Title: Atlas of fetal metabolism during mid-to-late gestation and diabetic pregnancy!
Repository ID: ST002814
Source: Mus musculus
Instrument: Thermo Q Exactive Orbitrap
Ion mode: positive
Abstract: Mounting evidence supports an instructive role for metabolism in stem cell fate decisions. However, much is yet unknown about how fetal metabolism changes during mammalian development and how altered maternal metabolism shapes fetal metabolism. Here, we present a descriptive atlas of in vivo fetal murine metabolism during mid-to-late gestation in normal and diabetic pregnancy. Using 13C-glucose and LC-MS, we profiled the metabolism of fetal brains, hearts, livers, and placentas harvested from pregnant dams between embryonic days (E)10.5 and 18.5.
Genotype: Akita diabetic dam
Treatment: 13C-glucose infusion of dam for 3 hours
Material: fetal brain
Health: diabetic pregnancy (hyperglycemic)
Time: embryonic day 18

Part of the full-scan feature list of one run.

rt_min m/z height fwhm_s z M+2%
8.58 491.0317 1.9e5 19 1 -
8.58 615.1532 1.6e5 15 1 -
8.58 348.0694 1.1e5 25 - -
8.58 180.0865 9.1e4 22 - -
8.58 260.0526 8.3e4 15 - -
8.58 639.1234 7.9e4 22 - -
8.58 255.0638 7.3e4 15 - -
8.58 630.0705 7.2e4 19 - -
8.58 175.0824 6.6e4 19 - -
8.58 241.0306 5.3e4 22 - -
8.58 138.0548 4.7e4 19 - -
8.58 450.0040 4.4e4 22 - -
8.58 468.0156 4.1e4 19 - -
8.58 422.0353 3.6e4 15 - -
8.58 614.1074 3.2e4 12 - -
8.58 288.1183 2.9e4 12 - -
8.58 257.1491 2.8e4 62 - -
8.58 210.0606 2.7e4 15 - -
8.58 246.1332 2.2e4 149 - -
8.58 166.0643 1.5e4 31 - -
8.63 146.0268 1.8e5 19 1 -
8.63 109.0763 1.8e5 25 1 -
8.63 214.0142 3.5e4 37 - -
8.63 279.6856 3.4e4 25 - -
8.63 318.1288 3.0e4 41 - -
8.63 191.9606 2.8e4 15 - -
8.63 136.0967 2.2e4 19 - -
8.63 365.2062 1.4e4 19 - -
8.68 749.1061 1.2e5 12 1 -
8.68 152.0471 9.2e4 873 - -
8.68 890.1257 6.8e4 12 - -
8.68 353.0613 4.2e4 12 - -
8.68 323.1805 4.1e4 12 - -
8.68 195.0876 3.9e4 179 - -
8.68 732.0527 3.8e4 12 - -
8.68 212.1155 3.7e4 59 - -
8.68 277.1387 3.5e4 19 - -
8.68 212.0704 2.6e4 56 - -
8.74 710.0733 2.0e5 16 - -
8.74 142.0441 1.9e5 12 - -
8.74 141.9827 1.6e5 13 - -
8.74 142.0724 1.5e5 22 - -
8.74 469.1050 1.4e5 25 1 18
8.74 212.1786 1.4e5 25 - -
8.74 241.0484 1.3e5 19 - -
8.74 212.0155 1.2e5 19 - -
8.74 142.0200 1.1e5 12 - -
8.74 851.0922 9.1e4 16 1 -
8.74 156.0973 5.8e4 28 - -
8.74 156.0263 5.2e4 19 - -
8.74 142.0182 4.7e4 19 - -
8.74 422.2233 3.3e4 25 - -
8.74 154.0441 3.2e4 708 - -
8.74 382.1334 2.9e4 28 - -
8.74 327.0076 2.9e4 65 - -
8.74 263.1060 2.5e4 37 - -
8.74 284.0791 2.4e4 28 - -
8.79 305.0266 1.8e5 22 - -
8.79 142.0320 1.3e5 28 - -
8.79 446.0455 1.0e5 16 - -
8.79 587.0655 6.1e4 16 - -
8.79 156.0550 5.1e4 40 - -
8.79 142.0495 4.8e4 22 - -
8.79 205.0221 3.6e4 16 - -
8.79 156.0699 3.5e4 25 - -
8.79 246.0486 3.4e4 16 - -
8.79 142.0372 3.0e4 12 - -
8.79 179.9820 2.6e4 34 - -
8.79 262.0259 2.3e4 19 - -
8.79 142.0130 2.3e4 19 - -
8.79 220.9993 2.0e4 16 - -
8.84 343.0114 9.7e4 19 - -
8.84 466.0197 9.1e4 16 - -
8.84 143.0234 8.0e4 25 - -
8.84 349.0536 7.8e4 22 - -
8.84 319.1606 7.3e4 16 - -
8.84 146.1649 5.9e4 16 - -
8.84 232.1400 5.5e4 12 - -
8.84 494.1325 5.4e4 19 - -
8.84 607.0389 5.3e4 16 - -
8.84 157.0737 5.2e4 40 - -
8.84 204.1341 3.5e4 16 - -
8.84 291.1546 3.2e4 25 - -
8.84 304.1607 3.2e4 19 - -
8.84 446.0322 2.7e4 16 - -
8.84 449.1090 2.5e4 22 - -
8.84 245.0894 2.5e4 13 - -
8.84 431.0903 2.3e4 12 - -
8.84 490.0723 2.3e4 13 - -
8.84 312.1310 2.2e4 16 - -
8.84 141.1133 2.1e4 782 - -
8.89 142.0073 2.2e5 19 - -
8.89 212.0601 1.7e5 65 - -
8.89 295.1493 1.5e5 47 1 -
8.89 220.0033 1.4e5 28 - -
8.89 262.1027 1.1e5 34 - -
8.89 233.1492 9.7e4 16 - -
8.89 250.0504 8.2e4 19 - -
8.89 156.0564 6.4e4 25 - -
8.89 219.1335 6.3e4 16 - -
8.89 519.1777 5.0e4 50 - -
8.89 522.2019 5.0e4 31 - -
8.89 290.1450 4.9e4 13 - -
8.89 212.1083 4.6e4 138 - -
8.89 409.1210 3.8e4 16 - -
8.89 205.0347 3.6e4 34 - -
8.89 156.0826 3.1e4 31 - -
8.89 171.0873 3.0e4 37 - -
8.89 144.1017 1.7e4 31 - -
8.89 231.1159 1.7e4 31 - -
8.89 145.1333 1.6e4 19 - -
8.89 335.0631 1.6e4 13 - -
8.89 170.1174 1.5e4 31 - -
8.89 213.1592 1.4e4 31 - -
8.89 549.5098 1.3e4 18 - -
8.94 141.9806 1.7e5 22 - -
8.94 235.0920 1.2e5 22 - -
8.94 212.0574 9.2e4 40 - -
8.94 468.1208 8.3e4 19 - -
8.94 663.0590 7.9e4 13 - -
8.94 271.1046 7.3e4 28 - -
8.94 247.1396 6.9e4 13 - -
8.94 804.0780 5.5e4 13 - -
8.94 156.0241 5.1e4 19 - -
8.94 291.1116 5.0e4 31 - -
8.94 209.0589 4.9e4 22 - -
8.94 203.0407 3.3e4 15 - -
8.94 261.1202 3.2e4 34 - -
8.94 380.1574 2.8e4 22 - -
8.94 262.1387 2.7e4 25 - -
8.94 217.0815 2.5e4 28 - -
8.94 364.0930 2.4e4 13 - -
8.94 559.1567 2.3e4 34 - -
8.94 434.3336 1.6e4 157 - -
8.94 139.0501 1.4e4 473 - -
9.00 212.0116 1.6e5 31 - -
9.00 221.0764 1.5e5 18 - -
9.00 335.0729 1.2e5 22 - -
9.00 248.0872 1.0e5 18 - -
9.00 422.9775 5.4e4 15 - -
9.00 522.0399 4.7e4 12 - -
9.00 465.0771 4.5e4 15 - -
9.00 305.1082 4.2e4 18 - -
9.00 476.0916 3.2e4 12 - -
9.00 234.5641 2.9e4 12 - -
9.00 142.0861 2.2e4 240 - -
9.00 403.0034 2.1e4 12 - -
9.00 190.1184 1.9e4 12 - -
9.00 196.0803 1.9e4 160 - -
9.00 549.3982 1.9e4 25 - -
9.00 244.0919 1.8e4 12 - -
9.05 310.0861 1.4e5 31 - -
9.05 194.1174 1.0e5 391 - -
9.05 233.1127 9.2e4 15 - -
9.05 270.0637 8.7e4 15 - -
9.05 543.0740 6.8e4 18 - -
9.05 299.9694 5.9e4 18 - -
9.05 705.9385 4.8e4 31 - -
9.05 304.0784 4.6e4 18 - -
9.05 212.1113 4.1e4 44 - -
9.05 617.6974 3.9e4 54 - -
9.05 333.0856 3.9e4 31 - -
9.05 330.0746 3.8e4 18 - -
9.05 706.5116 3.4e4 31 - -
9.05 198.0217 3.4e4 15 - -
9.05 502.9432 3.4e4 12 - -
9.05 212.0737 3.3e4 15 - -
9.05 74.0606 3.1e4 181 - -
9.05 160.0967 3.1e4 178 - -
9.05 198.0646 2.9e4 15 - -
9.05 706.6539 2.6e4 28 - -
9.05 143.0814 2.5e4 346 - -
9.05 247.0474 2.4e4 22 - -
9.05 301.0697 2.3e4 18 - -
9.05 83.0609 1.0e4 34 - -
9.10 256.1021 2.3e5 18 - -
9.10 618.0728 1.4e5 31 - -
9.10 618.1980 1.1e5 38 - -
9.10 617.8222 1.1e5 31 2 -
9.10 213.0939 9.6e4 127 - -
9.10 285.1203 9.6e4 22 - -
9.10 122.0813 8.9e4 234 - -
9.10 282.1000 8.8e4 28 - -
9.10 203.1285 6.4e4 18 - -
9.10 706.2255 6.3e4 31 - -
9.10 706.0815 6.1e4 31 - -
9.10 203.0841 6.1e4 22 - -
9.10 98.9846 5.5e4 15 - -
9.10 379.9355 5.4e4 15 - -
9.10 706.3683 5.1e4 34 - -
9.10 618.4490 4.9e4 34 - -
9.10 181.0705 4.6e4 15 - -
9.10 244.0662 4.4e4 25 - -
9.10 457.9250 4.4e4 18 - -
9.10 459.9010 3.7e4 15 - -
9.10 109.0287 3.7e4 15 - -
9.10 261.9846 3.2e4 19 - -
9.10 405.0648 3.0e4 19 - -
9.10 176.0915 2.9e4 38 - -
9.10 351.1864 2.9e4 15 - -
9.10 116.0109 2.8e4 15 - -
9.10 276.0738 2.7e4 22 - -
9.10 137.0140 2.7e4 12 - -
9.10 304.0592 2.7e4 19 - -
9.10 285.0926 2.6e4 28 - -
9.10 184.0853 2.4e4 28 - -
9.10 293.0972 2.3e4 31 - -
9.10 408.0756 2.3e4 15 - -
9.10 284.1333 2.3e4 28 - -
9.10 308.1491 2.2e4 56 - -
9.10 166.0862 2.2e4 62 - -
9.10 210.0608 2.0e4 41 - -
9.10 186.1065 2.0e4 15 - -
9.10 278.0797 1.6e4 19 - -
9.15 212.1758 1.9e5 15 - -
9.15 617.9479 1.6e5 28 - -
9.15 588.0855 1.2e5 15 - -
9.15 205.0816 9.6e4 15 - -
9.15 389.1308 7.6e4 22 - -
9.15 207.0053 3.6e4 15 - -
9.15 203.0230 3.5e4 15 - -
9.15 398.9930 2.9e4 25 - -
9.15 705.7954 2.6e4 28 - -
9.15 308.2344 2.5e4 53 - -
9.15 686.0621 2.4e4 12 - -
9.15 496.9698 2.3e4 22 - -
9.15 249.0460 2.2e4 19 - -
9.15 152.0705 2.2e4 22 - -
9.15 168.0687 2.0e4 156 - -
9.15 189.1132 1.5e4 110 - -
9.20 283.0184 1.8e5 22 1 12
9.20 212.1285 1.8e5 72 1 -
9.20 74.0970 9.0e4 22 - -
9.20 228.1228 4.5e4 103 - -
9.20 198.0762 4.2e4 15 - -
9.20 414.8832 4.0e4 19 - -
9.20 256.9273 3.9e4 22 - -
9.20 562.1536 3.6e4 19 - -
9.20 545.0431 3.5e4 15 - -
9.20 469.0487 3.3e4 19 - -
9.20 707.0955 2.7e4 13 - -
9.20 424.0381 2.4e4 39 - -
9.20 512.9476 1.9e4 13 - -
9.20 353.9200 1.9e4 16 - -
9.20 301.0160 1.7e4 22 - -
9.20 287.0322 1.6e4 13 - -
9.20 358.8750 1.6e4 16 - -
9.20 161.1282 1.6e4 19 - -
9.20 182.0811 1.6e4 50 - -
9.20 218.1243 1.4e4 13 - -
9.25 131.1179 2.2e5 22 1 22
9.25 308.0735 1.4e5 22 - -
9.25 237.0154 8.3e4 19 - -
9.25 310.1123 8.1e4 16 - -
9.25 264.0466 7.5e4 19 - -
9.25 432.0656 6.3e4 16 - -
9.25 267.0564 5.2e4 19 - -
9.25 309.0769 5.1e4 16 - -
9.25 176.9613 4.4e4 31 - -
9.25 311.1159 3.8e4 13 - -
9.25 246.0361 3.6e4 22 - -
9.25 312.1193 3.6e4 13 - -
9.25 221.0116 3.6e4 19 - -
9.25 336.0681 3.2e4 22 - -
9.25 433.0691 3.1e4 16 - -
9.25 315.0356 3.1e4 13 - -
9.25 311.0824 2.9e4 13 - -
9.25 255.0259 2.8e4 13 - -
9.25 298.9922 2.6e4 16 - -
9.25 353.1330 2.4e4 19 - -
9.25 293.0536 2.4e4 13 - -
9.25 265.0500 2.4e4 13 - -
9.25 286.0285 2.3e4 19 - -
9.25 291.0660 1.8e4 13 - -
9.25 312.0866 1.8e4 13 - -
9.25 434.0721 1.5e4 13 - -
9.31 191.0660 1.8e5 19 - -
9.31 219.0049 1.3e5 19 - -
9.31 274.0397 1.1e5 16 - -
9.31 313.0287 1.0e5 16 - -
9.31 291.0468 8.5e4 19 - -
9.31 275.0432 7.3e4 19 - -
9.31 276.0466 5.9e4 19 - -
9.31 231.0106 5.5e4 28 - -
9.31 220.0083 4.6e4 19 - -
9.31 314.0319 4.2e4 16 - -
9.31 212.1375 4.1e4 41 - -
9.31 290.0631 4.0e4 19 - -
9.31 277.0498 4.0e4 19 - -
9.31 316.1325 3.5e4 16 - -
9.31 292.0504 3.3e4 16 - -
9.31 184.1399 3.3e4 23 - -
9.31 238.0188 3.1e4 16 - -
9.31 278.9091 2.4e4 22 - -
9.31 222.0149 2.3e4 13 - -
9.31 140.9946 2.0e4 13 - -
9.31 240.0255 2.0e4 13 - -
9.31 193.9880 1.8e4 25 - -
9.31 223.0185 1.8e4 13 - -
9.31 89.0714 1.2e4 218 - -
9.36 212.0149 1.2e5 22 - -
9.36 303.0467 7.6e4 19 1 -
9.36 226.0553 5.6e4 42 - -
9.36 340.1809 4.4e4 19 - -
9.36 321.0572 3.5e4 19 - -
9.36 142.9479 3.1e4 19 - -
9.36 305.0535 2.6e4 19 - -
9.36 240.9247 2.2e4 16 - -
9.36 680.9245 2.2e4 49 - -
9.36 347.1664 1.7e4 16 - -
9.36 306.0569 1.6e4 13 - -
9.41 315.1850 1.6e5 26 1 -
9.41 684.2543 5.5e4 29 1 -
9.41 301.1693 4.9e4 50 - -
9.41 346.1239 2.9e4 22 - -
9.41 312.1749 2.8e4 22 - -
9.41 589.0426 2.4e4 13 - -
9.41 342.1878 2.3e4 19 - -
9.41 665.0378 2.3e4 23 - -
9.41 520.2525 1.4e4 16 - -
9.47 104.0784 1.6e5 29 - -
9.47 587.0972 5.2e4 22 - -
9.47 428.0782 4.8e4 19 - -
9.47 590.1079 3.5e4 16 - -
9.47 588.1017 3.3e4 16 1 -
9.47 333.0588 3.0e4 23 - -
9.47 681.0675 2.9e4 51 - -
9.47 205.1181 2.1e4 19 - -
9.47 316.0319 1.8e4 16 - -
9.47 319.1603 1.7e4 16 - -
9.47 502.9849 1.6e4 19 - -
9.47 314.1808 1.5e4 16 - -
9.47 365.2061 1.3e4 394 - -
9.47 84.0813 1.1e4 16 - -
9.47 107.0705 1.1e4 156 - -
9.52 104.0963 2.1e5 10 - -
9.52 405.0084 2.0e5 23 1 -
9.52 104.1190 1.8e5 16 - -
9.52 212.0864 1.3e5 138 - -
9.52 105.1044 6.5e4 23 - -
9.52 725.9242 4.6e4 19 - -
9.52 605.9786 4.4e4 20 - -
9.52 212.0735 3.1e4 65 - -
9.52 649.0205 2.9e4 20 - -
9.52 148.0966 2.4e4 39 - -
9.52 595.9350 2.3e4 19 - -
9.52 681.3541 1.7e4 39 - -
9.52 289.1137 1.2e4 22 - -
9.57 525.0285 1.9e5 23 1 -
9.57 212.0619 1.5e5 26 - -
9.57 627.9475 1.0e5 23 1 14
9.57 546.9979 9.1e4 26 1 16
9.57 621.9444 4.3e4 46 - -
9.57 586.9752 4.0e4 20 - -
9.57 912.0023 2.1e4 13 - -
9.57 719.0889 2.0e4 13 - -
9.57 175.2047 1.6e4 20 - -
9.57 649.9302 1.5e4 20 - -
9.57 567.9689 1.5e4 23 - -
9.57 97.0281 1.4e4 13 - -
9.57 647.9345 1.2e4 13 - -
9.63 104.0793 2.3e5 23 - -
9.63 212.1747 1.2e5 33 - -
9.63 319.1127 1.2e5 16 - -
9.63 212.1320 8.3e4 13 - -
9.63 274.0138 8.0e4 20 - -
9.63 260.0525 7.0e4 26 - -
9.63 104.1170 7.0e4 20 - -
9.63 176.0374 5.2e4 20 - -
9.63 327.5959 4.0e4 16 - -
9.63 386.2312 2.8e4 20 - -
9.63 386.0462 2.6e4 20 - -
9.63 538.0824 2.4e4 16 - -
9.63 152.0562 2.4e4 16 - -
9.63 871.0587 1.6e4 13 - -
9.68 242.6415 2.3e5 20 2 -
9.68 212.0117 1.6e5 69 - -
9.68 265.1113 1.2e5 36 1 -
9.68 104.0927 4.2e4 20 - -
9.68 551.9521 3.6e4 36 - -
9.68 596.1858 2.4e4 49 - -
9.68 828.7561 2.3e4 49 - -
9.68 681.2111 2.2e4 68 - -
9.68 484.2755 1.9e4 26 - -
9.68 993.9046 1.8e4 52 - -
9.68 750.0676 1.7e4 17 - -
9.68 247.0933 1.6e4 30 - -
9.68 176.1410 1.3e4 13 - -
9.68 250.0376 1.2e4 29 - -
9.74 243.0260 2.2e5 23 - -
9.74 621.1924 2.0e5 56 2 -
9.74 375.1138 1.4e5 20 1 -
9.74 709.6469 9.0e4 59 1 -
9.74 621.0670 8.0e4 49 - -
9.74 828.0882 7.1e4 59 - -
9.74 521.0657 5.5e4 13 - -
9.74 264.0467 5.2e4 23 - -
9.74 768.0313 4.5e4 20 1 -
9.74 267.0564 4.1e4 20 - -
9.74 127.0390 4.0e4 23 - -
